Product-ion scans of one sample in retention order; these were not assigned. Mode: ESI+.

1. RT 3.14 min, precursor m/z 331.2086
331.212  100 | 329.199  12 |
329.154  4 | 310.891  6 |
309.120  5 | 298.010  5 |
295.020  4 | 293.149  4 |
289.765  4 | 283.084  4 |
258.139  4 | 254.993  5 |
226.879  5 | 215.123  4 |
185.130  5 | 179.011  4 |
176.147  4 | 159.025  6 |
154.982  3 | 149.059  20 |
149.020  4 | 116.002  6

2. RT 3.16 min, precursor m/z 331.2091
331.208  100 | 329.189  4 |
329.154  8 | 326.908  3 |
314.169  4 | 312.210  4 |
308.910  3 | 308.063  4 |
288.917  4 | 284.797  3 |
283.722  4 | 265.083  3 |
259.056  4 | 254.047  3 |
240.065  3 | 227.984  3 |
227.122  4 | 203.153  3 |
192.982  3 | 171.959  4 |
158.927  3 | 149.061  28

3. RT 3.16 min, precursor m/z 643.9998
640.442  57 | 625.042  61 |
602.039  85 | 596.732  57 |
579.340  72 | 565.044  100 |
505.484  76 | 449.063  76 |
444.041  59 | 406.690  57 |
378.009  70 | 373.046  59 |
327.386  59 | 323.139  85 |
321.176  59 | 315.873  74 |
309.922  59 | 295.956  57 |
212.045  76 | 204.061  70 |
155.061  72 | 86.096  61

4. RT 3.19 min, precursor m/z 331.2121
329.184  100 | 322.146  51 |
309.054  44 | 303.159  40 |
301.118  63 | 299.006  38 |
296.130  38 | 293.015  31 |
278.034  32 | 265.072  31 |
264.853  40 | 260.040  49 |
234.837  35 | 227.116  35 |
203.094  49 | 188.074  34 |
184.939  32 | 165.055  31 |
149.064  62 | 147.115  40 |
144.078  50 | 111.020  43

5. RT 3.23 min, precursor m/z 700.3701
700.365  40 | 690.791  10 |
644.012  100 | 639.082  15 |
611.025  9 | 605.152  12 |
588.301  13 | 583.265  15 |
575.035  11 | 569.276  13 |
558.008  10 | 546.900  9 |
543.645  9 | 483.100  11 |
420.031  12 | 417.213  10 |
417.029  10 | 396.166  10 |
386.159  14 | 266.155  9 |
197.125  9 | 195.055  14

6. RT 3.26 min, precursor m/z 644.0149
644.012  100 | 640.981  10 |
601.980  7 | 600.183  8 |
600.066  7 | 587.252  7 |
540.017  7 | 488.159  7 |
464.059  8 | 444.128  10 |
433.787  9 | 412.818  8 |
395.132  7 | 349.962  7 |
334.996  10 | 306.213  9 |
301.116  7 | 277.095  7 |
273.185  12 | 272.053  9 |
200.138  7 | 171.120  9

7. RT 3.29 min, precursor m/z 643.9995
641.387  68 | 641.003  66 |
602.017  77 | 562.707  68 |
557.489  68 | 550.821  74 |
539.783  55 | 511.707  68 |
481.159  91 | 478.203  60 |
442.841  60 | 404.034  55 |
373.981  79 | 367.062  62 |
354.336  57 | 340.007  74 |
335.007  53 | 319.133  53 |
306.132  100 | 285.148  60 |
256.035  55 | 121.088  57

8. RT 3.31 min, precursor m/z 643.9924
640.991  100 | 602.228  78 |
583.075  88 | 575.743  68 |
536.426  66 | 529.138  71 |
474.696  66 | 445.129  73 |
430.187  61 | 422.938  73 |
419.051  63 | 413.472  80 |
412.414  83 | 409.010  61 |
384.945  59 | 361.402  59 |
338.990  88 | 330.162  61 |
330.106  63 | 246.133  66 |
224.792  61 | 161.133  59

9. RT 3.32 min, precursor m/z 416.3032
416.301  100 | 414.655  8 |
414.290  11 | 414.248  13 |
398.283  8 | 396.172  11 |
383.114  13 | 370.326  8 |
360.247  7 | 331.215  12 |
329.135  9 | 322.867  10 |
321.196  7 | 312.249  10 |
197.036  7 | 192.143  8 |
155.108  7 | 152.056  8 |
149.135  11 | 136.083  7 |
123.119  8 | 105.065  8

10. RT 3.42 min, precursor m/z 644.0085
644.010  100 | 641.004  13 |
632.759  6 | 580.996  7 |
580.908  8 | 563.341  7 |
544.368  10 | 543.494  6 |
536.784  6 | 507.002  7 |
489.842  7 | 466.338  7 |
433.068  8 | 429.659  7 |
408.941  7 | 391.151  7 |
342.145  7 | 338.919  7 |
312.161  6 | 279.344  8 |
277.926  9 | 217.085  6

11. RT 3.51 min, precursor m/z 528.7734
528.777  100 | 526.354  17 |
511.263  15 | 488.286  17 |
464.770  17 | 453.513  15 |
449.081  16 | 435.336  15 |
420.075  18 | 418.495  15 |
417.351  16 | 411.089  21 |
351.106  17 | 332.096  16 |
320.068  21 | 301.151  18 |
288.051  15 | 284.150  15 |
270.951  16 | 228.069  18 |
228.023  16 | 112.983  17

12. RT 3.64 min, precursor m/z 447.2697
447.272  100 | 445.270  16 |
431.332  30 | 430.330  79 |
430.278  17 | 424.096  8 |
407.196  10 | 396.203  9 |
366.406  10 | 333.251  9 |
300.915  9 | 296.330  9 |
289.033  10 | 264.119  9 |
244.010  8 | 228.136  8 |
216.025  12 | 193.819  11 |
161.131  25 | 152.060  10 |
85.068  9 | 81.073  8

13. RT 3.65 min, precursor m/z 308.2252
308.222  100 | 297.164  12 |
289.178  7 | 280.965  8 |
273.201  10 | 273.130  7 |
266.066  9 | 263.083  7 |
257.813  13 | 251.086  7 |
244.918  10 | 233.024  6 |
223.117  8 | 223.088  7 |
189.008  10 | 184.065  10 |
179.044  11 | 177.056  6 |
134.108  9 | 98.976  6 |
95.078  9 | 85.029  11

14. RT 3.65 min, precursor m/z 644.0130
644.014  100 | 642.318  10 |
642.264  8 | 641.510  8 |
640.999  18 | 606.435  15 |
587.603  11 | 547.250  8 |
536.875  10 | 526.613  8 |
513.102  9 | 506.001  8 |
447.005  9 | 434.064  8 |
380.010  10 | 373.073  10 |
366.254  9 | 287.940  10 |
281.184  7 | 218.982  9 |
207.042  8 | 129.100  8

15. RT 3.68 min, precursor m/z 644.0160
641.510  86 | 641.469  83 |
639.932  78 | 628.308  86 |
602.031  94 | 597.876  97 |
593.257  83 | 580.256  78 |
564.792  78 | 563.412  78 |
553.092  83 | 463.243  89 |
415.980  94 | 372.672  100 |
358.365  86 | 337.162  94 |
299.135  94 | 293.948  81 |
228.997  81 | 228.128  86 |
119.089  81 | 86.094  83

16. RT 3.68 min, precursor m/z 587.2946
587.287  48 | 465.222  9 |
464.213  9 | 344.171  25 |
343.165  100 | 164.071  7

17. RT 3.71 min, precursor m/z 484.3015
484.306  100 | 453.146  7 |
437.225  8 | 436.488  6 |
423.486  6 | 413.493  6 |
405.669  7 | 372.092  9 |
369.723  8 | 349.122  6 |
325.032  7 | 301.926  8 |
287.229  5 | 276.822  5 |
271.169  7 | 254.924  8 |
222.968  6 | 206.111  7 |
192.099  10 | 168.106  9 |
147.119  6 | 122.067  8

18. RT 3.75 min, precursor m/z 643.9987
641.036  100 | 640.696  50 |
623.001  52 | 575.661  64 |
566.472  48 | 547.799  56 |
524.851  78 | 520.249  50 |
519.004  52 | 516.435  48 |
502.248  64 | 499.810  60 |
474.938  60 | 461.218  56 |
460.546  60 | 419.044  56 |
395.364  48 | 328.088  74 |
296.929  60 | 233.021  48 |
194.104  52 | 174.097  58

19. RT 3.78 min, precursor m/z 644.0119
644.006  100 | 641.290  15 |
625.193  10 | 572.615  10 |
569.110  9 | 561.939  9 |
551.015  15 | 544.068  10 |
529.175  11 | 504.102  21 |
448.713  11 | 435.081  11 |
429.280  9 | 386.226  9 |
321.007  10 | 296.940  10 |
280.127  9 | 263.150  12 |
229.037  9 | 177.128  10 |
133.091  10 | 120.079  8

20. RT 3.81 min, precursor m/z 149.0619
149.058  100 | 143.001  7 |
139.979  6 | 131.094  7 |
126.996  8 | 122.016  6 |
120.109  11 | 105.034  13 |
99.046  10 | 99.004  5 |
89.018  6

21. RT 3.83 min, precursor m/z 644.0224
603.090  60 | 589.342  70 |
553.700  60 | 535.038  63 |
485.486  72 | 480.513  79 |
471.363  67 | 457.434  100 |
397.170  81 | 379.218  60 |
350.062  77 | 342.165  74 |
338.721  86 | 325.251  70 |
320.131  56 | 289.116  60 |
211.884  60 | 194.043  56 |
185.093  79 | 182.997  81 |
166.086  84 | 153.106  63

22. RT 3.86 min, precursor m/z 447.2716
447.270  100 | 445.228  11 |
436.804  19 | 428.300  9 |
406.068  13 | 375.167  10 |
352.825  13 | 337.931  9 |
317.212  10 | 316.162  8 |
305.104  8 | 249.121  10 |
248.113  10 | 244.051  12 |
241.048  8 | 212.917  11 |
197.132  11 | 156.101  16 |
141.059  9 | 90.052  8 |
86.091  11 | 77.087  10

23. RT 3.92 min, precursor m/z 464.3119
464.316  100 | 462.316  9 |
442.848  8 | 431.822  10 |
424.320  11 | 417.243  8 |
405.267  8 | 361.978  13 |
361.110  8 | 350.067  11 |
337.004  9 | 279.097  9 |
268.972  8 | 261.102  8 |
197.102  9 | 179.110  8 |
158.105  10 | 154.095  26 |
154.074  8 | 114.054  8 |
95.062  12 | 79.024  8

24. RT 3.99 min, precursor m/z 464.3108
464.315  100 | 462.338  5 |
446.299  6 | 424.165  5 |
408.213  6 | 407.295  9 |
406.291  5 | 405.284  5 |
405.249  6 | 404.839  5 |
400.189  6 | 394.710  5 |
344.179  5 | 337.240  8 |
333.227  5 | 281.226  5 |
219.044  5 | 154.096  9 |
143.080  6 | 136.996  5 |
110.073  5 | 100.975  5

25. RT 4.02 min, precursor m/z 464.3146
464.310  100 | 461.168  5 |
443.185  5 | 422.318  5 |
414.113  5 | 405.274  12 |
405.155  4 | 392.253  6 |
381.666  5 | 362.724  5 |
360.006  6 | 359.099  5 |
341.956  5 | 333.222  5 |
287.162  6 | 284.083  4 |
278.179  5 | 154.096  11 |
124.063  5 | 101.058  5 |
95.067  7 | 85.028  5

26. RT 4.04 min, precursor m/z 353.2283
353.232  100 | 337.245  8 |
336.185  9 | 331.156  9 |
320.092  9 | 315.211  9 |
299.211  9 | 265.045  8 |
247.167  9 | 242.171  8 |
229.028  9 | 187.144  11 |
187.116  13 | 185.129  20 |
181.126  9 | 175.143  9 |
175.120  8 | 161.132  12 |
159.118  20 | 147.121  8 |
145.097  17 | 130.915  10

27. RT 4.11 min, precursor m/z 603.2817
603.279  97 | 582.003  5 |
480.214  10 | 463.216  5 |
462.200  6 | 357.145  14 |
339.138  5 | 301.156  7 |
299.134  6 | 290.157  21 |
289.154  73 | 272.150  5 |
271.148  16 | 255.110  8 |
229.133  5 | 180.105  6 |
174.096  5 | 168.097  7 |
167.090  13 | 166.086  100 |
165.086  5 | 148.076  42

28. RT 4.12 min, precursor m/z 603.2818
603.281  77 | 480.208  14 |
357.143  15 | 312.152  7 |
303.125  4 | 297.121  5 |
290.160  16 | 289.154  56 |
273.131  5 | 272.138  6 |
271.145  26 | 255.110  3 |
253.137  6 | 230.914  4 |
229.137  6 | 180.101  3 |
167.091  11 | 166.086  100 |
150.055  7 | 149.081  5 |
148.077  52 | 106.064  4

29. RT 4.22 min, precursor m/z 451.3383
435.215  67 | 433.329  75 |
412.021  59 | 408.312  100 |
401.239  59 | 392.295  65 |
358.052  63 | 352.960  59 |
333.005  59 | 282.162  65 |
277.254  59 | 261.185  75 |
249.199  78 | 202.116  75 |
196.054  59 | 193.122  94 |
185.130  59 | 139.097  59 |
136.085  82 | 95.086  65 |
83.051  71 | 83.020  59

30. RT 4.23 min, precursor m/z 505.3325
505.336  100 | 498.255  4 |
474.996  3 | 470.529  3 |
467.319  3 | 462.690  3 |
397.207  6 | 379.022  5 |
368.224  3 | 361.132  4 |
360.986  3 | 326.169  3 |
322.870  3 | 278.103  5 |
235.235  3 | 209.072  3 |
199.031  3 | 188.906  3 |
171.102  3 | 163.113  3 |
123.087  4 | 98.094  4

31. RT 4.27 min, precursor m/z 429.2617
429.263  100 | 412.809  8 |
408.069  6 | 407.060  7 |
398.908  5 | 393.087  5 |
382.972  8 | 357.421  7 |
340.168  7 | 331.816  5 |
316.149  5 | 294.932  5 |
290.059  6 | 285.227  5 |
271.143  6 | 255.244  8 |
248.105  6 | 244.976  7 |
218.937  5 | 161.023  7 |
140.105  6 | 86.096  5

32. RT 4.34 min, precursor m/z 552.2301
552.228  10 | 531.247  12 |
531.199  12 | 530.211  37 |
529.217  100 | 513.201  10 |
512.200  19 | 511.205  52 |
495.223  10 | 493.190  16 |
449.257  11 | 432.244  16 |
431.249  40 | 414.244  14 |
414.165  10 | 413.236  92 |
396.236  17 | 395.225  36 |
269.111  10 | 223.269  8 |
147.120  9 | 90.979  10

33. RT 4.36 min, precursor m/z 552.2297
531.217  8 | 530.226  14 |
529.214  100 | 528.369  4 |
512.207  5 | 511.198  34 |
495.232  5 | 494.203  10 |
493.193  22 | 449.263  8 |
432.251  7 | 431.248  30 |
415.246  5 | 414.238  7 |
413.237  45 | 395.226  35 |
394.189  4 | 349.065  8 |
331.159  7 | 313.149  4 |
265.116  4 | 251.093  4

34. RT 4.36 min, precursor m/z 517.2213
477.243  7 | 460.327  8 |
438.274  12 | 437.230  9 |
436.207  11 | 435.152  7 |
399.334  8 | 359.287  8 |
357.276  9 | 353.173  7 |
339.272  8 | 327.233  9 |
302.093  9 | 299.134  7 |
289.911  7 | 253.199  9 |
213.018  7 | 212.884  9 |
177.127  8 | 159.120  8 |
142.938  100 | 142.902  7

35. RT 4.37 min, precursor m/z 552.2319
531.213  9 | 530.211  15 |
529.211  100 | 529.154  6 |
513.209  5 | 512.202  12 |
511.209  34 | 495.197  6 |
494.190  13 | 493.196  40 |
449.256  12 | 432.250  16 |
431.248  30 | 415.248  5 |
414.241  10 | 413.236  62 |
397.276  6 | 396.233  9 |
395.226  26 | 363.071  4 |
331.166  6 | 201.164  5

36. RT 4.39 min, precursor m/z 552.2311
552.233  5 | 531.212  12 |
530.217  28 | 529.213  100 |
513.218  4 | 512.215  6 |
511.203  44 | 493.191  31 |
449.258  6 | 432.247  11 |
431.247  18 | 417.132  5 |
414.238  14 | 413.238  54 |
411.118  5 | 396.232  10 |
395.230  20 | 350.221  4 |
349.169  5 | 349.064  8 |
331.157  5 | 147.115  6

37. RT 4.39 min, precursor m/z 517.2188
517.222  56 | 515.254  5 |
501.309  9 | 468.158  6 |
463.030  7 | 462.828  7 |
443.411  4 | 371.208  5 |
315.959  5 | 275.204  7 |
249.143  6 | 245.943  4 |
222.112  7 | 219.175  4 |
219.141  8 | 197.137  4 |
160.947  8 | 144.934  12 |
142.939  100 | 121.980  4 |
115.079  5 | 109.097  5

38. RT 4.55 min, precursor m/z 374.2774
374.276  11 | 357.270  4 |
356.267  29 | 355.263  100 |
337.253  5 | 273.184  4 |
254.202  6 | 245.153  7 |
239.180  9 | 227.180  5 |
213.165  7 | 199.147  5 |
185.132  4 | 159.115  7 |
145.101  5 | 119.086  4

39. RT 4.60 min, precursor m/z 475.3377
475.337  100 | 472.243  8 |
457.041  9 | 452.811  8 |
442.744  9 | 431.269  9 |
409.860  8 | 363.118  12 |
359.276  9 | 357.212  8 |
325.164  10 | 316.112  8 |
305.063  8 | 280.270  11 |
271.162  7 | 265.194  9 |
249.172  9 | 241.077  9 |
235.093  9 | 142.993  8 |
134.084  8 | 123.055  11

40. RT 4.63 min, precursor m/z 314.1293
312.254  11 | 305.668  8 |
302.159  10 | 301.161  11 |
294.145  9 | 277.219  8 |
277.191  17 | 272.065  8 |
241.070  16 | 235.079  8 |
230.189  8 | 229.104  10 |
225.951  8 | 222.134  8 |
222.044  19 | 182.046  8 |
180.105  21 | 150.065  14 |
149.060  100 | 105.027  8 |
85.030  9 | 84.961  9

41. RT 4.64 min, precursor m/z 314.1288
303.158  10 | 301.155  17 |
289.135  9 | 279.030  11 |
272.122  10 | 267.000  10 |
266.891  8 | 258.067  10 |
240.059  10 | 224.125  9 |
216.961  10 | 196.061  7 |
180.103  13 | 165.097  10 |
149.060  100 | 148.921  8 |
122.059  8 | 121.092  7 |
119.084  9 | 97.096  7 |
85.028  10 | 81.068  11

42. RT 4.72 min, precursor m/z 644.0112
644.009  100 | 642.227  12 |
641.606  8 | 637.279  9 |
608.389  8 | 606.984  9 |
599.915  8 | 572.010  9 |
558.155  8 | 551.195  8 |
542.756  11 | 539.005  9 |
513.735  9 | 513.173  15 |
414.115  9 | 403.237  10 |
399.130  10 | 354.654  10 |
329.259  7 | 253.926  10 |
216.128  8 | 214.950  8

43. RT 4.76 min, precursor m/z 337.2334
337.232  100 | 335.178  23 |
323.916  30 | 321.258  20 |
313.131  21 | 291.152  17 |
290.990  45 | 290.136  20 |
283.193  18 | 269.802  21 |
239.097  19 | 231.944  37 |
225.097  37 | 224.882  20 |
224.046  62 | 223.067  16 |
220.900  20 | 218.059  22 |
211.135  26 | 173.007  20 |
168.106  21 | 163.041  21

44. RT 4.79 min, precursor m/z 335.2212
332.118  100 | 310.159  45 |
293.100  71 | 292.067  47 |
290.219  61 | 281.024  66 |
276.271  76 | 264.824  42 |
260.053  74 | 257.942  45 |
250.880  45 | 247.968  87 |
227.133  42 | 187.147  66 |
180.072  74 | 156.080  71 |
154.084  68 | 113.073  71 |
111.044  61 | 86.980  58 |
86.098  58

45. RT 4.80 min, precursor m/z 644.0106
644.010  100 | 630.198  8 |
599.980  6 | 579.129  7 |
565.755  8 | 559.044  8 |
539.262  6 | 500.797  6 |
472.963  7 | 464.971  8 |
452.987  7 | 400.119  8 |
394.995  7 | 373.998  8 |
317.072  6 | 248.055  8 |
245.115  8 | 229.915  6 |
225.008  9 | 194.089  7 |
187.027  6 | 149.062  9

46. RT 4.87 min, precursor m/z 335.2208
335.221  100 | 333.156  11 |
331.213  27 | 327.667  15 |
315.662  12 | 315.038  8 |
276.951  11 | 271.221  9 |
255.147  15 | 253.973  14 |
251.064  12 | 241.075  9 |
237.165  9 | 227.176  12 |
201.129  12 | 195.964  12 |
186.081  9 | 137.037  12 |
129.968  10 | 126.022  13 |
125.079  11 | 122.097  14

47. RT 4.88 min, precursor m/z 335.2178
335.218  100 | 331.807  8 |
301.151  8 | 297.119  10 |
283.134  9 | 282.023  10 |
276.186  8 | 273.911  7 |
258.934  10 | 253.067  10 |
248.911  7 | 235.160  8 |
233.227  7 | 231.107  8 |
223.158  17 | 202.901  9 |
178.978  7 | 174.031  10 |
173.058  7 | 163.111  11 |
162.886  10 | 84.935  7

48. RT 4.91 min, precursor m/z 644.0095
644.013  100 | 629.141  12 |
613.055  9 | 592.670  9 |
580.542  10 | 577.525  12 |
540.771  11 | 524.532  11 |
445.683  8 | 414.432  10 |
411.150  8 | 410.427  10 |
406.808  11 | 369.143  10 |
311.128  8 | 311.090  10 |
310.021  10 | 263.068  8 |
237.226  12 | 196.110  8 |
147.112  8 | 87.094  9

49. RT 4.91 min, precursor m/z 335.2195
335.223  100 | 333.261  11 |
333.197  17 | 320.889  11 |
316.297  19 | 301.145  10 |
297.244  10 | 295.145  19 |
275.150  13 | 275.070  11 |
254.217  10 | 225.105  22 |
221.068  15 | 215.101  11 |
181.127  15 | 179.093  10 |
177.020  16 | 161.059  14 |
149.064  15 | 145.030  11 |
133.085  16 | 86.063  17

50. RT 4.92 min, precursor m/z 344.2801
344.277  100 | 340.802  7 |
336.164  6 | 332.704  8 |
325.254  11 | 291.155  7 |
285.213  12 | 283.192  6 |
259.110  6 | 255.145  7 |
242.302  6 | 222.054  6 |
208.985  6 | 183.173  15 |
143.113  7 | 123.116  6 |
101.036  6 | 95.084  8 |
95.051  6 | 86.105  7 |
85.027  46 | 77.006  8

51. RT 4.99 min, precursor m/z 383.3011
383.296  100 | 381.249  20 |
381.144  18 | 365.320  26 |
360.254  18 | 349.229  20 |
348.394  17 | 297.184  18 |
278.197  20 | 189.115  17 |
183.019  17 | 171.066  29 |
153.136  25 | 144.094  20 |
123.118  27 | 121.103  14 |
113.060  18 | 109.098  31 |
105.075  42 | 97.064  15 |
85.027  44 | 84.959  20

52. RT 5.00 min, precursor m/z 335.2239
335.224  100 | 333.153  15 |
331.217  24 | 321.186  18 |
318.206  10 | 316.278  10 |
311.102  12 | 304.912  17 |
275.147  14 | 274.969  13 |
271.204  14 | 270.157  9 |
261.103  20 | 256.939  14 |
250.918  10 | 235.112  10 |
212.996  15 | 207.135  9 |
196.927  12 | 173.015  13 |
150.860  14 | 109.060  15

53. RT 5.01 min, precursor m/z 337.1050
337.107  100 | 335.298  7 |
335.215  14 | 329.167  4 |
327.688  3 | 327.112  4 |
306.179  4 | 296.945  4 |
287.142  4 | 276.059  3 |
256.168  4 | 248.965  4 |
239.006  3 | 232.967  3 |
180.011  4 | 152.099  5 |
151.070  4 | 144.093  4 |
136.046  4 | 118.023  6 |
111.117  4 | 105.017  5

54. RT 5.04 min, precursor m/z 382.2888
363.165  42 | 342.720  41 |
322.996  45 | 311.141  46 |
310.931  35 | 305.009  35 |
284.871  36 | 271.084  41 |
256.108  62 | 255.159  50 |
221.043  50 | 203.179  50 |
188.994  37 | 175.151  35 |
144.100  88 | 132.014  42 |
130.085  37 | 121.098  36 |
109.103  100 | 103.122  42 |
97.099  46 | 85.030  91

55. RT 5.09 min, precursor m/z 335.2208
335.216  100 | 316.832  12 |
312.911  7 | 310.909  8 |
306.134  7 | 298.274  7 |
296.137  7 | 295.143  7 |
292.979  7 | 282.886  8 |
263.019  7 | 257.948  8 |
250.835  10 | 221.036  8 |
214.978  11 | 209.115  11 |
207.015  7 | 197.081  7 |
179.107  10 | 113.095  8 |
89.059  10 | 81.072  7

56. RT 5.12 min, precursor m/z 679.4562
679.455  100 | 676.607  5 |
659.414  5 | 654.022  5 |
648.980  5 | 636.064  5 |
629.957  7 | 613.182  5 |
554.001  5 | 536.545  11 |
530.275  6 | 527.408  5 |
473.285  5 | 470.003  5 |
417.410  5 | 367.960  5 |
337.118  5 | 311.054  5 |
214.879  5 | 181.031  4 |
170.002  5 | 136.922  5

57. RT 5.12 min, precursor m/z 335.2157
335.217  100 | 333.155  9 |
331.232  10 | 329.179  9 |
318.011  9 | 317.028  8 |
308.061  12 | 280.226  9 |
254.066  13 | 231.736  19 |
229.080  11 | 225.099  8 |
221.056  11 | 208.963  10 |
207.080  12 | 192.155  8 |
185.930  11 | 181.066  11 |
177.022  10 | 167.030  9 |
156.989  8 | 144.964  9

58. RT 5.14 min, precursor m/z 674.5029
674.493  100 | 671.235  39 |
652.025  36 | 651.811  36 |
645.009  41 | 634.059  45 |
622.409  36 | 600.317  42 |
598.210  54 | 575.249  36 |
570.129  38 | 567.850  45 |
558.015  38 | 489.660  42 |
352.987  36 | 295.025  38 |
282.063  38 | 255.987  43 |
212.944  38 | 175.141  38 |
155.977  51 | 117.091  86

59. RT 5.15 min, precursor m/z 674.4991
671.355  64 | 649.000  50 |
631.214  47 | 588.450  47 |
579.568  60 | 536.531  100 |
526.487  45 | 384.983  48 |
373.163  53 | 342.305  43 |
339.221  47 | 329.961  45 |
299.136  47 | 278.999  45 |
274.274  43 | 257.857  53 |
209.094  43 | 190.904  55 |
185.131  47 | 183.090  53 |
175.133  74 | 129.054  52

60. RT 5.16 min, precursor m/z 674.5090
674.518  100 | 597.136  40 |
545.967  43 | 539.747  37 |
536.715  44 | 533.177  43 |
525.641  50 | 492.669  63 |
442.750  38 | 377.167  57 |
374.012  37 | 370.072  47 |
348.088  40 | 334.115  41 |
304.068  40 | 271.094  37 |
233.905  44 | 228.111  44 |
227.013  43 | 201.008  54 |
194.124  38 | 132.079  37

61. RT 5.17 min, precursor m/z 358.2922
358.292  100 | 356.266  12 |
348.170  12 | 333.960  10 |
301.151  11 | 297.210  11 |
241.190  12 | 237.971  11 |
235.163  19 | 228.182  13 |
223.070  10 | 208.137  10 |
189.167  13 | 187.148  14 |
149.131  23 | 147.112  10 |
143.031  13 | 137.027  11 |
136.123  11 | 119.079  21 |
109.102  36 | 85.063  12

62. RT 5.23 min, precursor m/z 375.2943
358.286  21 | 358.197  5 |
357.280  100 | 357.211  10 |
297.269  6 | 275.199  9 |
263.200  5 | 261.177  6 |
247.173  7 | 243.213  9 |
229.192  8 | 214.038  5 |
181.116  6 | 175.153  11 |
163.120  5 | 161.134  10 |
159.116  5 | 147.118  5 |
135.115  14 | 119.087  5 |
115.078  5 | 95.085  14

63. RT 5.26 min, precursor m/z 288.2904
288.287  100 | 275.120  4 |
271.288  19 | 270.278  71 |
269.276  4 | 257.086  5 |
252.275  8 | 240.266  11 |
239.040  5 | 229.037  6 |
227.254  6 | 180.184  4 |
166.088  7 | 157.019  7 |
143.988  4 | 136.919  5 |
135.109  6 | 125.127  5 |
95.080  7 | 84.080  5 |
83.081  5 | 81.084  8

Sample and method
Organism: Homo sapiens
Mass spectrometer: impact
Material: feces
Clinical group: healthy
Method: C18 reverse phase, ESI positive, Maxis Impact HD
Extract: ethanol-water (9:1)
Time: day 0
Title: Malawi Legume Study
Tags: Stool, metabolomics
